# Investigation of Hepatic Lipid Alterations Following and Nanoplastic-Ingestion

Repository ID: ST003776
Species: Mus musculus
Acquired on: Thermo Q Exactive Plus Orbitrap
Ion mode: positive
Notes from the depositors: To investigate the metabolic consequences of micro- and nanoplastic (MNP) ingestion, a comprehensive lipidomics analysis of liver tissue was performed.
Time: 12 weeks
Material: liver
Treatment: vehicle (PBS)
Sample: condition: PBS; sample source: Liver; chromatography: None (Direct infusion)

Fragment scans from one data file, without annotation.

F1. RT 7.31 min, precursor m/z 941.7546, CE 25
81.0706; I=4
87.0447; I=4
89.0603; I=9
133.0860; I=5
199.1329; I=6
215.1277; I=5
425.1358; I=100
426.1391; I=80
427.1345; I=58
453.1670; I=6

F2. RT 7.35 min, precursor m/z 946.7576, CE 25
69.0342; I=4
107.0858; I=5
119.0857; I=100
135.0804; I=31
281.1380; I=6
284.2945; I=29
415.2110; I=63
432.2376; I=39

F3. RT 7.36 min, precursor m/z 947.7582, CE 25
119.0857; I=100
120.0890; I=19
135.0804; I=32
136.0837; I=6
284.2944; I=29
285.2977; I=11
415.2109; I=42
416.2142; I=32
432.2375; I=26
433.2409; I=20

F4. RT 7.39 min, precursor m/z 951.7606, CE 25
437.1930; I=100

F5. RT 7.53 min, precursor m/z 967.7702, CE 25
453.1667; I=100

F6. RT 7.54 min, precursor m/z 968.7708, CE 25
453.1668; I=100
454.1701; I=78

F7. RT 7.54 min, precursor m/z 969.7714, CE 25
453.1672; I=100
454.1705; I=83
455.1647; I=56

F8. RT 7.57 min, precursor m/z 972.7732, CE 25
81.0705; I=95
87.0447; I=76
89.0603; I=100
95.0861; I=81
133.0860; I=66
199.1329; I=70
456.1678; I=69
554.3722; I=76
862.0435; I=63
927.1111; I=84

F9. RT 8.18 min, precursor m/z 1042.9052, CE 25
186.2226; I=22
395.1123; I=20
441.1177; I=15
459.1282; I=21
497.1803; I=13
505.1336; I=17
515.1910; I=18
553.2429; I=13
571.2534; I=18
951.6029; I=100

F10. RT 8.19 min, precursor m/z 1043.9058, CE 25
184.0733; I=37
186.2216; I=24
395.1122; I=12
459.1282; I=15
505.1338; I=12
572.2571; I=11
822.4705; I=13
952.6063; I=100
970.6176; I=12
998.1558; I=12

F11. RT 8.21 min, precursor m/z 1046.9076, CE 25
89.0061; I=19
115.0214; I=16
143.0160; I=100
161.0265; I=8
329.2140; I=29
515.4125; I=85
532.4389; I=49

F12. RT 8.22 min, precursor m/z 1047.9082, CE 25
89.0058; I=23
115.0210; I=20
143.0156; I=100
144.0186; I=11
161.0260; I=9
329.2130; I=18
515.4108; I=26
516.4139; I=26
532.4370; I=13
533.4401; I=13

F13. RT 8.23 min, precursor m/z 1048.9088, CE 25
89.0059; I=22
115.0212; I=19
143.0158; I=100
144.0189; I=17
145.0114; I=19
329.2134; I=19
515.4116; I=28
516.4148; I=30
517.4154; I=16
533.4410; I=16

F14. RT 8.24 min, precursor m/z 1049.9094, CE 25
89.0060; I=22
115.0214; I=19
143.0160; I=100
144.0193; I=22
145.0117; I=39
329.2139; I=18
515.4124; I=25
516.4157; I=39
517.4177; I=16
533.4421; I=21

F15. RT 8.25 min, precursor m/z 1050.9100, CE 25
89.0061; I=25
115.0214; I=19
143.0161; I=100
144.0194; I=28
145.0118; I=66
515.4126; I=19
516.4160; I=39
517.4189; I=24
518.4126; I=18
533.4424; I=22

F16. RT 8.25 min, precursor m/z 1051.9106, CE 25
537.3939; I=100

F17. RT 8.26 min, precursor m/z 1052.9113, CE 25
537.3943; I=100
538.3975; I=98

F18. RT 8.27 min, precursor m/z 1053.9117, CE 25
537.3947; I=94
538.3979; I=100
539.3992; I=40

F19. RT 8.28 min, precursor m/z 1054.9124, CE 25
89.0603; I=5
91.0579; I=6
184.0733; I=5
239.0948; I=6
299.0615; I=6
537.3947; I=61
538.3981; I=100
539.4008; I=40
540.3948; I=31

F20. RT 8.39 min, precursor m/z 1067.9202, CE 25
553.3682; I=100

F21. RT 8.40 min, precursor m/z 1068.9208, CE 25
553.3683; I=99
554.3715; I=100

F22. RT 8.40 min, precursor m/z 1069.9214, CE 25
553.3686; I=80
554.3718; I=86
555.3677; I=100

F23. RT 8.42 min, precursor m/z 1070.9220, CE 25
89.0603; I=5
184.0734; I=8
186.2216; I=7
214.2528; I=8
553.3688; I=63
554.3720; I=93
555.3661; I=100
556.3691; I=98

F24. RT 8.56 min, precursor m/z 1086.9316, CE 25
89.0603; I=5
143.0162; I=4
184.0734; I=5
202.2165; I=4
215.1278; I=4
230.2478; I=100
256.2633; I=9
258.2791; I=7

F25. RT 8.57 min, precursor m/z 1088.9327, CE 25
89.0603; I=7
143.0162; I=7
184.0733; I=6
215.1278; I=6
230.2477; I=100
231.2510; I=10
258.2790; I=13
309.2786; I=23
425.1358; I=23
426.1391; I=12

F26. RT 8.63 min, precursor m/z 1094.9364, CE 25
107.0859; I=5
119.0857; I=100
135.0804; I=30
281.1381; I=6
415.2111; I=62
432.2377; I=58
495.2656; I=5
663.4530; I=7

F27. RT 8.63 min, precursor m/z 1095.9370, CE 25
107.0859; I=6
119.0858; I=100
120.0891; I=16
135.0805; I=28
281.1382; I=6
415.2112; I=48
416.2146; I=26
432.2378; I=43
433.2412; I=24
664.4566; I=6

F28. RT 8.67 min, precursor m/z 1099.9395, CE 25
81.0706; I=4
89.0603; I=6
143.0162; I=5
184.0733; I=18
199.1328; I=5
215.1278; I=6
437.1933; I=100
553.3686; I=10

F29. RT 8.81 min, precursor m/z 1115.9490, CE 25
230.2477; I=11
256.2632; I=7
258.2790; I=14
453.1671; I=100
454.1705; I=4

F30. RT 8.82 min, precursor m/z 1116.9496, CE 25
89.0603; I=4
184.0734; I=7
215.1278; I=5
230.2478; I=18
256.2632; I=6
258.2791; I=40
259.2824; I=5
286.3102; I=6
453.1672; I=100
454.1705; I=60

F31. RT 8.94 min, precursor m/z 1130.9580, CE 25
89.0061; I=19
115.0215; I=17
143.0161; I=100
184.0733; I=10
329.2142; I=19
468.4772; I=10
515.4127; I=30
532.4392; I=18
599.5064; I=47
616.5330; I=26

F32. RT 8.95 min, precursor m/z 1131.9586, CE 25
89.0061; I=20
115.0215; I=19
143.0162; I=100
184.0734; I=37
329.2142; I=17
515.4127; I=20
516.4163; I=16
599.5065; I=28
600.5099; I=28
617.5366; I=17

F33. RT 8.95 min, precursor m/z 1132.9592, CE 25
86.0970; I=7
125.0000; I=4
143.0161; I=17
184.0733; I=100
309.2785; I=12
718.5375; I=60

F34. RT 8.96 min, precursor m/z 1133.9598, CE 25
86.0970; I=6
143.0161; I=11
184.0733; I=100
185.0766; I=7
199.1328; I=4
309.2785; I=9
310.2819; I=5
537.3946; I=7
718.5375; I=22
719.5410; I=38

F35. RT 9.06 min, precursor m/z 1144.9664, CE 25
86.0970; I=8
125.0000; I=5
184.0734; I=100
286.3102; I=8
758.5690; I=58

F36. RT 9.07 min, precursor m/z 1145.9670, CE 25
86.0970; I=9
184.0733; I=100
185.0766; I=8
286.3102; I=7
758.5690; I=24
759.5723; I=44

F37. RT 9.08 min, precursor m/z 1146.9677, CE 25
86.0970; I=7
125.0000; I=4
184.0734; I=100
732.5534; I=21
759.5723; I=7
760.5840; I=34
1101.7240; I=5

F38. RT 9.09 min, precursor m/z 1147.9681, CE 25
86.0970; I=8
184.0733; I=100
185.0766; I=9
732.5535; I=10
733.5568; I=15
760.5840; I=13
761.5880; I=23
1037.1577; I=8
1102.2256; I=10
1102.7283; I=11

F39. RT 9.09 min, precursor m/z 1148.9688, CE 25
86.0970; I=7
143.0162; I=10
184.0733; I=100
515.4129; I=9
734.5690; I=48
761.5881; I=6
762.5914; I=5
1038.1661; I=7
1103.2346; I=12
1103.7382; I=7

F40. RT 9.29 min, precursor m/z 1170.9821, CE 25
86.0970; I=9
184.0733; I=100
513.1389; I=7
569.2015; I=6
625.2642; I=6
756.5532; I=31
783.5723; I=6
784.5830; I=21
1079.6864; I=32
1125.2366; I=6

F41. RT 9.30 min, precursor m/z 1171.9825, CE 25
86.0970; I=8
184.0733; I=100
185.0766; I=7
756.5532; I=12
757.5568; I=20
784.5826; I=8
785.5876; I=13
1075.2058; I=5
1080.6906; I=35
1126.2404; I=10

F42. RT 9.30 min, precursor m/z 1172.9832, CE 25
86.0970; I=9
124.9999; I=4
184.0732; I=100
758.5684; I=63

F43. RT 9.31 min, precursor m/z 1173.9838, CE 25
86.0970; I=8
124.9999; I=5
184.0732; I=100
185.0765; I=7
758.5684; I=24
759.5715; I=42

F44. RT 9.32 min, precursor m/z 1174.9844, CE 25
86.0970; I=8
124.9999; I=4
184.0732; I=100
185.0765; I=5
759.5719; I=10
760.5828; I=46

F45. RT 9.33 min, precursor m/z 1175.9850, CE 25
86.0970; I=8
124.9999; I=5
184.0732; I=100
185.0765; I=10
760.5834; I=25
761.5872; I=40

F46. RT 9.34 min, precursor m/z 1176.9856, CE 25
86.0970; I=9
124.9999; I=4
184.0733; I=100
185.0766; I=14
186.0773; I=5
309.2785; I=8
760.5839; I=12
761.5876; I=29
762.5911; I=29

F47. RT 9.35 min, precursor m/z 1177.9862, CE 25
86.0970; I=8
124.9999; I=6
143.0160; I=6
184.0733; I=100
185.0766; I=16
186.0772; I=6
309.2784; I=15
761.5874; I=16
762.5909; I=24
763.5942; I=19

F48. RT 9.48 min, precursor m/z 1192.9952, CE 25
86.0970; I=9
89.0603; I=4
125.0000; I=6
184.0733; I=100
215.1277; I=5
259.1690; I=17
806.5687; I=63

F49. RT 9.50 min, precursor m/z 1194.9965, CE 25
383.1398; I=8
439.2025; I=31
495.2651; I=56
551.3276; I=25
607.3898; I=39
663.4521; I=100
680.4786; I=15

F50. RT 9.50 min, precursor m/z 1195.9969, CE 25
439.2026; I=28
440.2060; I=15
495.2653; I=50
496.2686; I=33
551.3276; I=23
552.3311; I=20
607.3900; I=33
608.3934; I=35
663.4525; I=76
664.4557; I=100

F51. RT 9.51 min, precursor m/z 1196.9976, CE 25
184.0731; I=100
439.2026; I=15
495.2652; I=24
496.2686; I=24
607.3902; I=15
608.3937; I=19
663.4525; I=34
664.4559; I=48
665.4590; I=35
782.5677; I=62

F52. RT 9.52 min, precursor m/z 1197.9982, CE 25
86.0970; I=8
184.0732; I=100
495.2652; I=9
496.2685; I=12
663.4528; I=11
664.4560; I=23
665.4593; I=17
666.4625; I=9
782.5681; I=25
783.5714; I=43

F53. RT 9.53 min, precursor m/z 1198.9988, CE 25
86.0970; I=8
124.9999; I=5
184.0733; I=100
185.0765; I=7
664.4565; I=6
665.4599; I=6
782.5687; I=5
783.5720; I=14
784.5822; I=46

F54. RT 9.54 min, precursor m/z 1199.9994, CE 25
86.0970; I=5
184.0733; I=61
185.0765; I=6
537.3946; I=100
685.4349; I=28
784.5827; I=14
785.5872; I=23

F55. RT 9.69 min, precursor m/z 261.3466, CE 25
57.0707; I=100

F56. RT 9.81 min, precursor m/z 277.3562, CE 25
57.0707; I=32
133.0648; I=12
157.0495; I=13
161.0960; I=26
203.1065; I=17
221.1171; I=100
235.1690; I=38

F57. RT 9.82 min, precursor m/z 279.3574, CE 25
57.0707; I=14
149.0233; I=100
205.0858; I=4

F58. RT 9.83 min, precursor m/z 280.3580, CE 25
57.0707; I=16
58.0741; I=6
149.0233; I=100
150.0267; I=98
206.0891; I=7

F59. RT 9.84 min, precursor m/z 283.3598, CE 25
89.0602; I=100
133.0859; I=60
177.1120; I=18

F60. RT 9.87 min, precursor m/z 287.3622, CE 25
57.0707; I=4
69.0706; I=38
87.0446; I=4
111.1171; I=100
199.1691; I=13

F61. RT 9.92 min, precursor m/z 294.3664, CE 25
57.0708; I=15
161.0961; I=27
165.0546; I=8
203.1065; I=35
221.1171; I=100
277.1797; I=17

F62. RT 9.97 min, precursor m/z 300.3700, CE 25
89.0603; I=60
133.0860; I=42
177.1121; I=17
283.1750; I=100

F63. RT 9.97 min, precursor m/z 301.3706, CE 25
89.0602; I=46
90.0636; I=19
105.0008; I=9
133.0859; I=22
134.0893; I=19
177.1121; I=6
178.1154; I=10
284.1783; I=100

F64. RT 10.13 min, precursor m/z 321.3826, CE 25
321.1307; I=100

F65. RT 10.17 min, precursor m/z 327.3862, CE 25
89.0602; I=100
107.0706; I=4
133.0859; I=73
177.1120; I=22
239.1486; I=5

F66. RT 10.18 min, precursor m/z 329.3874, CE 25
55.0187; I=67
73.0291; I=4
89.0061; I=24
115.0214; I=24
143.0161; I=100
161.0266; I=5

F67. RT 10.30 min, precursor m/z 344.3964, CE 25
89.0602; I=66
133.0860; I=49
177.1121; I=15
327.2010; I=100

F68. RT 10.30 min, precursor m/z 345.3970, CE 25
89.0602; I=48
90.0636; I=17
133.0860; I=30
134.0893; I=20
177.1121; I=7
178.1154; I=8
328.2044; I=100

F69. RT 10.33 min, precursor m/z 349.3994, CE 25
55.0187; I=50
59.0612; I=39
89.0602; I=73
91.0019; I=54
133.0859; I=35
145.0118; I=100
331.2101; I=32

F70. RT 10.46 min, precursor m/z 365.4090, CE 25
365.1568; I=100

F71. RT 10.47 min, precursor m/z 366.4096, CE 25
89.0602; I=100
155.1066; I=59
199.1327; I=96

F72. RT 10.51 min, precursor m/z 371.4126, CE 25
87.0446; I=4
89.0602; I=100
91.0578; I=14
107.0705; I=6
133.0858; I=72
177.1119; I=28
283.1747; I=5
285.0092; I=6
327.2008; I=4
355.0693; I=11

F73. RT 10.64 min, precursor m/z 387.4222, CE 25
105.0702; I=100
119.0493; I=5
121.0649; I=7

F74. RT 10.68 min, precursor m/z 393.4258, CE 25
59.0612; I=42
87.0446; I=42
89.0603; I=100
109.1015; I=37
133.0859; I=46
376.2589; I=38

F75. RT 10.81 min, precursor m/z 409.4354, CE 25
409.1829; I=100

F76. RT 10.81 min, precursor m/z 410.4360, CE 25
87.0446; I=34
89.0602; I=76
133.0859; I=45
155.1065; I=39
199.1327; I=100

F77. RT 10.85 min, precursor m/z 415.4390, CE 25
119.0857; I=100
135.0804; I=6

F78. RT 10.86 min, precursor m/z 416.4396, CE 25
119.0857; I=100
120.0890; I=57
135.0804; I=6

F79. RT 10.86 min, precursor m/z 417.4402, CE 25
119.0857; I=100
120.0890; I=64
121.0924; I=16
135.0804; I=5

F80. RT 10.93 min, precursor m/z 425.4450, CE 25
59.0612; I=97
89.0603; I=91
322.3101; I=100

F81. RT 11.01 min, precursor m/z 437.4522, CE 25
89.0603; I=100
303.1199; I=99

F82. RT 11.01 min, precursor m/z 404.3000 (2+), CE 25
69.0342; I=7
105.0702; I=100
119.0493; I=7
121.0649; I=39
129.0546; I=6
147.0651; I=8
267.1224; I=15
387.1797; I=46

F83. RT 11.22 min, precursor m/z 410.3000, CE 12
387.1797; I=100

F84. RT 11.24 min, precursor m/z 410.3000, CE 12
387.1797; I=100

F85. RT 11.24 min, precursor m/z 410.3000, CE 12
387.1797; I=100

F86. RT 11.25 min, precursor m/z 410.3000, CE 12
387.1797; I=100

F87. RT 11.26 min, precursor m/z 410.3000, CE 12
387.1797; I=100

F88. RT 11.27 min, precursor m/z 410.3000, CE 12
387.1797; I=100

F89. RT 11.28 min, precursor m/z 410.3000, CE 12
387.1797; I=100

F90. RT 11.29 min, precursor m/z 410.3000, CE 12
387.1797; I=100

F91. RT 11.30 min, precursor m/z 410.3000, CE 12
387.1797; I=100

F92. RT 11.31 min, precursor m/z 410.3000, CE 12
387.1797; I=100

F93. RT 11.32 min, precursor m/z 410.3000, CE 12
387.1797; I=100

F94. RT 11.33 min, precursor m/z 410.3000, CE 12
387.1797; I=100

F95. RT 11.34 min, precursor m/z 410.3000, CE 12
387.1797; I=100

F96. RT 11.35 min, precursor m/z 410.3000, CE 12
387.1797; I=100

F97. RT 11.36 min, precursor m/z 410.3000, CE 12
387.1797; I=100

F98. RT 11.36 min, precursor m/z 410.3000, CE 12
387.1797; I=100

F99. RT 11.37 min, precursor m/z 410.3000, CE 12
387.1797; I=100

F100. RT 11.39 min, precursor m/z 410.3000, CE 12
387.1797; I=100
